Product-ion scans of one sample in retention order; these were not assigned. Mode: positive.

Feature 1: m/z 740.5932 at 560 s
mz_values = { 59.0627,313.2733,599.5013,625.5078,723.5954,740.5850 };
intensity_values = { 6,5,100,9,7,48 };

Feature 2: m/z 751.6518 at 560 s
mz_values = { 59.0623,59.0687,195.0445,391.2886,610.5162,716.6968,733.7520,751.6468 };
intensity_values = { 17,8,6,8,16,11,7,100 };

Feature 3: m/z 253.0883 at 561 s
mz_values = { 59.0632,88.9376,116.9682,134.9790,195.0362,253.0912 };
intensity_values = { 40,4,74,7,100,11 };

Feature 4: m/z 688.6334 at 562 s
mz_values = { 59.0636,95.0902,109.0990,119.0837,121.1004,135.1139,149.1351,161.1336,163.1454,199.0999,231.2135,483.3661,573.5104,594.1751,688.6362 };
intensity_values = { 3,1,3,3,3,3,1,3,1,1,4,4,11,4,100 };

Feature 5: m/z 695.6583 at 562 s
mz_values = { 59.0634,579.5440,580.5375 };
intensity_values = { 13,5,100 };

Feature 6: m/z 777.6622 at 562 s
mz_values = { 59.0634,184.0775,386.2826,662.6035,678.6791,760.7458,775.1539,777.6511,777.6697 };
intensity_values = { 17,18,5,49,28,30,30,51,100 };

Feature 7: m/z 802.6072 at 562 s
mz_values = { 184.0720,575.5114,603.5016,603.5338,627.5219,687.6219,742.5796,785.6016,802.6155 };
intensity_values = { 5,2,4,4,6,13,4,2,100 };

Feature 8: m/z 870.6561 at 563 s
mz_values = { 109.1062,135.1205,184.0733,195.0695,197.0791,203.0724,221.0882,253.1041,277.1465,339.1929,355.1872,489.3333,507.3443,573.3955,601.5181,625.4889,729.5554,747.5723,761.5724,779.5837,788.6006,793.6024,793.6307,821.6166,821.6558,853.4860,853.6756,853.7128 };
intensity_values = { 8,7,13,8,12,7,6,7,7,16,21,7,8,6,100,8,7,16,15,30,31,69,29,7,22,99,54,7 };

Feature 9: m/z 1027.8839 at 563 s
mz_values = { 184.0726,969.8329,969.8906,1027.8785 };
intensity_values = { 17,100,4,41 };

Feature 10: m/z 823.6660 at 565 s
mz_values = { 59.0636,149.1350,184.0726,629.5927,651.5236,741.5905,763.4564,763.5188,763.5521,763.5773,765.6320,781.5945,817.5548,817.6148,823.6625 };
intensity_values = { 12,1,1,3,1,3,1,7,2,1,1,3,1,16,100 };

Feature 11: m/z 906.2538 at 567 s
mz_values = { 221.0841,281.0512,295.1038,341.0158,355.0682,415.0392,429.0889,489.0564,503.1049,889.2398,906.2531 };
intensity_values = { 3,4,1,4,12,1,19,1,2,1,100 };

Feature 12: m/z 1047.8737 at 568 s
mz_values = { 59.0633,184.0730,195.0360,253.0882,767.6447,791.6318,793.6491,853.6737,1047.8793 };
intensity_values = { 1,12,3,16,1,2,1,2,100 };

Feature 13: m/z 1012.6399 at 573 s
mz_values = { 817.6082,818.6082,1012.6324 };
intensity_values = { 13,100,11 };

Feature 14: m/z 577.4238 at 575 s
mz_values = { 121.1000,133.0996,161.1346,163.1412,185.1362,189.1625,196.0717,197.0819,224.1162,237.1139,245.2242,249.1084,467.3217,495.3372,545.3928,549.4295,559.4012,577.4234 };
intensity_values = { 3,2,3,2,2,3,3,56,3,4,3,3,3,6,5,3,14,100 };

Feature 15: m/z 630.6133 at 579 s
mz_values = { 195.0345,252.2660,262.2502,264.2677,282.2720,392.3985,612.5912,612.6121,613.6067,628.6005,630.6188 };
intensity_values = { 1,2,3,30,2,3,14,16,2,3,100 };

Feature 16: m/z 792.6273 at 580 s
mz_values = { 184.0732,492.4058,494.4256,519.4390,520.4445,575.4988,603.5369,607.5609,651.5319,734.5649,748.6544,775.6661,792.6249 };
intensity_values = { 67,9,8,5,13,9,5,10,95,100,4,4,89 };

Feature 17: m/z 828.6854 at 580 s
mz_values = { 211.0966,613.5648,645.4758,645.5063,769.4776,811.6605,825.9844,828.6765 };
intensity_values = { 29,5,4,1,3,2,2,100 };

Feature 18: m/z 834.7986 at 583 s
mz_values = { 59.0642,184.0732,207.9970,355.0685,371.1074,520.5086,520.5217,523.4658,551.4855,551.5120,577.5162,599.5198,600.4912,627.5213,627.5491,649.5172,651.5267,747.4865,775.5588,799.7993,799.8336,816.6442,816.7792,817.7125,817.8110,826.1130,831.8669,834.7967 };
intensity_values = { 6,9,3,1,1,2,1,6,1,1,2,1,1,1,1,3,1,2,1,3,1,1,1,1,2,1,2,100 };

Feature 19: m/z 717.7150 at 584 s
mz_values = { 59.0629,184.0719,356.9728,357.9774,576.5114,602.5219,717.7076 };
intensity_values = { 27,75,13,53,100,17,64 };

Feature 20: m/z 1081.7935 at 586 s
mz_values = { 59.0633,184.0734,887.8073,1021.5629,1023.8826,1046.8979,1064.8904,1081.7897 };
intensity_values = { 3,2,3,1,20,1,2,100 };

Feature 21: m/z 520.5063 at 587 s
mz_values = { 252.2691,256.2603,264.2672,264.2873,282.2798,502.4880,520.5020 };
intensity_values = { 6,3,80,4,21,15,100 };

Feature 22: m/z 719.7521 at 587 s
mz_values = { 59.0631,431.3827,578.5137,604.5327,684.7021,685.6884,702.7162 };
intensity_values = { 100,9,51,48,12,12,26 };

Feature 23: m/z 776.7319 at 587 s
mz_values = { 264.2694,282.2918,385.2700,392.2917,502.4921,520.5052,661.5927,661.6486,741.6783,741.7380,741.7510,759.7603,759.7869 };
intensity_values = { 29,4,10,5,14,100,6,5,10,5,6,15,21 };

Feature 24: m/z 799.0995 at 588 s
mz_values = { 166.0617,181.0855,217.0172,411.0450,542.4874,605.0720,781.6493,799.0994 };
intensity_values = { 5,4,48,100,7,26,10,18 };

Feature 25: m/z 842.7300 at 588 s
mz_values = { 261.2214,281.0481,355.0717,356.0734,357.0669,372.1012,496.4445,497.4516,543.4358,545.4544,547.4713,569.4458,571.4703,573.4867,575.5021,597.4833,599.5026,601.5131,625.5109,784.5943,807.6969,825.6908 };
intensity_values = { 5,7,9,5,4,4,16,13,6,100,76,6,95,36,5,44,27,13,7,5,10,60 };

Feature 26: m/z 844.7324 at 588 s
mz_values = { 261.2186,264.2357,281.0471,355.0768,371.1032,544.4592,545.4553,546.4572,547.4632,548.4745,549.4869,571.4770,572.4758,573.4786,574.4758,575.4885,575.5049,576.4889,598.4865,599.4927,601.5139,608.6623,627.5231,650.6658,786.6008,827.7039,827.7423,844.7233 };
intensity_values = { 2,1,1,1,1,1,4,6,12,5,3,1,4,6,4,1,1,2,2,3,2,4,1,1,7,9,2,100 };

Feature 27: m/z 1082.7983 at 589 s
mz_values = { 195.0348,787.4578,888.8522,971.6855,971.7196,997.6826,997.7306,1022.5454,1024.8749,1024.9059,1047.7505,1047.8601,1051.5479,1065.9052,1065.9323 };
intensity_values = { 11,10,28,29,25,7,100,19,60,14,15,31,13,8,15 };

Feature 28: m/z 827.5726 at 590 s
mz_values = { 123.1198,206.0568,313.2632,429.1211,599.4798,599.5031,627.5262,628.5495,745.6401,808.6531,827.5704 };
intensity_values = { 3,6,5,24,6,20,28,4,2,34,100 };

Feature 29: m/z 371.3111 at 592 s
mz_values = { 59.0638,116.9681,184.8593,195.0360,268.9491,311.0010,329.0072,353.0441 };
intensity_values = { 6,44,7,100,12,12,24,14 };

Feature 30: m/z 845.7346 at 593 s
mz_values = { 59.0659,184.0694,281.2022,521.4542,548.4539,548.4819,573.4872,575.5220,576.5076,609.6422,609.6741,609.6979,623.5107,628.5444,760.6466,772.7373,787.6036,813.7490,828.6685,828.7260,845.7316 };
intensity_values = { 5,4,1,1,1,2,4,7,7,2,6,1,1,6,2,2,6,3,3,9,100 };

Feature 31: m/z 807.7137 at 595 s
mz_values = { 59.0636,184.0733,185.0763,495.4340,519.4261,521.4428,537.4835,561.4902,562.4990,747.6673,772.6632,789.7657,789.8050,790.6457,804.9484,804.9879,807.7145 };
intensity_values = { 12,24,4,2,1,2,1,1,2,2,2,4,3,3,2,2,100 };

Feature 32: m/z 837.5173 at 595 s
mz_values = { 123.1186,184.0699,340.0018,407.4214,463.4758,652.5150,652.5419,654.6088,828.5653,828.6019,829.0895,837.5146 };
intensity_values = { 1,2,4,2,4,4,7,3,2,4,4,100 };

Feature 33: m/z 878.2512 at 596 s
mz_values = { 207.0318,223.0663,225.0434,266.9969,281.0502,285.0064,297.0825,299.0652,324.9884,341.0185,355.0694,359.0214,371.1005,415.0327,429.0890,445.1218,503.1012,503.1157,519.1470,842.8121,871.6783,878.2513 };
intensity_values = { 4,11,5,11,30,8,14,5,4,22,98,12,90,4,44,47,12,5,7,4,4,100 };

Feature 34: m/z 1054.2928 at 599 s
mz_values = { 184.0732,185.0766,186.0771,207.0320,221.0841,281.0512,295.1036,299.0605,341.0163,355.0690,369.1210,415.0351,429.0860,503.1051,577.1240,796.6762,797.6770,1037.2659,1054.2906 };
intensity_values = { 34,7,2,2,11,17,5,5,7,46,3,6,27,24,6,4,6,9,100 };

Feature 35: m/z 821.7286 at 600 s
mz_values = { 59.0625,85.1035,121.1053,184.0757,197.0786,311.2649,312.2587,520.4539,521.4557,522.4633,524.4620,526.4898,547.4626,547.4794,548.4716,549.4725,549.4853,550.1804,550.4601,550.4824,575.5105,575.5455,576.4999,701.6230,701.6555,702.6439,804.6934,821.7274 };
intensity_values = { 7,1,1,2,4,4,1,1,2,2,2,2,6,2,5,3,4,2,1,7,5,1,7,1,1,1,3,100 };

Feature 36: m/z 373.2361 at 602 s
mz_values = { 151.0828,154.0596,167.0688,193.0851,195.0305,197.0823,211.0928,237.1135,251.1297,263.1380,271.9362,315.0530,355.2284,356.1101,373.2309 };
intensity_values = { 18,8,17,18,14,100,50,48,21,5,11,40,55,25,96 };

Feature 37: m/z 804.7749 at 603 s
mz_values = { 264.2680,282.2783,502.4971,520.5051,534.5156,689.6318,787.8028,804.7796 };
intensity_values = { 26,5,9,100,5,6,6,18 };

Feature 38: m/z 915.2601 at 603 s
mz_values = { 207.0327,223.0612,267.0021,281.0499,297.0850,299.0652,340.9948,341.0168,355.0699,359.0325,371.1006,429.0879,445.1192,503.1075,519.1446,896.8888,915.2628 };
intensity_values = { 4,8,10,28,12,7,5,16,100,12,68,42,32,10,7,5,94 };

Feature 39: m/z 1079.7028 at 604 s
mz_values = { 184.0731,885.6676,1079.6984 };
intensity_values = { 6,100,13 };

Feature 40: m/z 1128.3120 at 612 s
mz_values = { 221.0843,281.0506,295.1028,299.0611,341.0171,355.0696,359.0272,369.1218,415.0351,429.0876,489.0544,503.1065,577.1239,651.1434,1095.2524,1111.2832,1124.6802,1128.3074 };
intensity_values = { 4,5,2,2,3,16,1,2,2,18,1,6,2,1,1,6,1,100 };

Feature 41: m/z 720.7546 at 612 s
mz_values = { 57.0745,71.0892,85.1019,111.1165,127.1502,141.1656,171.1376,184.0728,185.1537,199.1669,227.1990,241.2192,253.2946,311.2940,325.3032,339.3135,353.3450,381.3694,437.4288,577.5941,579.5233,605.5400,605.5663,685.7294,703.7314,720.7576 };
intensity_values = { 3,4,3,3,5,5,3,10,3,7,8,8,4,3,6,3,4,6,3,4,11,26,15,11,66,100 };

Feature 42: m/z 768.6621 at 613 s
mz_values = { 151.0749,177.1644,191.1068,203.1829,341.3020,495.4384,523.4698,545.5040,551.5178,627.5317,669.5558,751.6302,768.6573 };
intensity_values = { 19,2,2,2,5,5,4,2,2,48,2,8,100 };

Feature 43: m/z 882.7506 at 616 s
mz_values = { 197.0818,537.4845,575.4980,597.4844,609.4850,621.4798,623.4937,630.6144,865.7003,877.7206,882.7474 };
intensity_values = { 7,17,4,8,5,7,9,4,3,66,100 };

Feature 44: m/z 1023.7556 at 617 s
mz_values = { 116.9688,195.0356,311.2369,677.5528,678.5514,695.4984,696.4991,877.7011,902.7174,903.7253,1006.7727,1006.7928 };
intensity_values = { 4,100,4,37,70,5,15,5,6,9,4,9 };

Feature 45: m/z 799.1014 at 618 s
mz_values = { 217.0175,411.0454,523.4684,524.4748,525.4763,538.4851,539.4918,552.5071,553.5057,587.0719,605.0712,799.1045 };
intensity_values = { 59,100,8,14,17,9,12,7,8,5,32,11 };

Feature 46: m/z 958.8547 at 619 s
mz_values = { 262.2521,612.6013,630.6159,958.8522 };
intensity_values = { 12,9,100,22 };

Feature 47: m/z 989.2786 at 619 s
mz_values = { 223.0635,268.0843,281.0529,297.0815,341.0185,355.0686,359.0355,371.0978,429.0856,445.1149,445.1292,503.1104,628.5973,629.5985,630.6030,903.7347,904.7191,906.7269,906.8301,953.9711,972.0045,989.2833 };
intensity_values = { 11,5,27,4,23,60,5,61,36,22,35,21,10,20,12,100,5,10,37,27,15,87 };

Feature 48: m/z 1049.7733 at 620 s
mz_values = { 116.9687,195.0366,703.5795,728.5378,855.8172,899.7867,901.7373,904.7127,928.7384,971.7507,1032.7789,1049.7867 };
intensity_values = { 9,68,6,3,6,3,5,3,3,3,8,100 };

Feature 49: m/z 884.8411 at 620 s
mz_values = { 262.2546,264.2685,280.2631,518.4938,551.5029,563.4928,565.5168,597.4917,602.5840,604.6036,610.5900,611.4966,612.6005,628.6016,630.6202,802.6945,839.7051,867.7426,884.8492 };
intensity_values = { 29,6,5,6,33,11,16,5,59,9,10,25,4,100,28,31,6,18,20 };

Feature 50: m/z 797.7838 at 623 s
mz_values = { 496.4438,523.4709,524.4738,551.5002,552.5045 };
intensity_values = { 4,56,100,27,59 };

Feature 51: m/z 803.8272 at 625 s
mz_values = { 59.0629,184.0775,553.5141,628.5389,688.6646,743.4795,771.7308,786.7407,786.7902,786.8233,803.8154 };
intensity_values = { 14,7,6,11,16,10,10,10,12,15,100 };

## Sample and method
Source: Mus musculus
This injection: genotype: db/db diabetic; method: positive ion mode; material: Kidney; health: diabetic
Study: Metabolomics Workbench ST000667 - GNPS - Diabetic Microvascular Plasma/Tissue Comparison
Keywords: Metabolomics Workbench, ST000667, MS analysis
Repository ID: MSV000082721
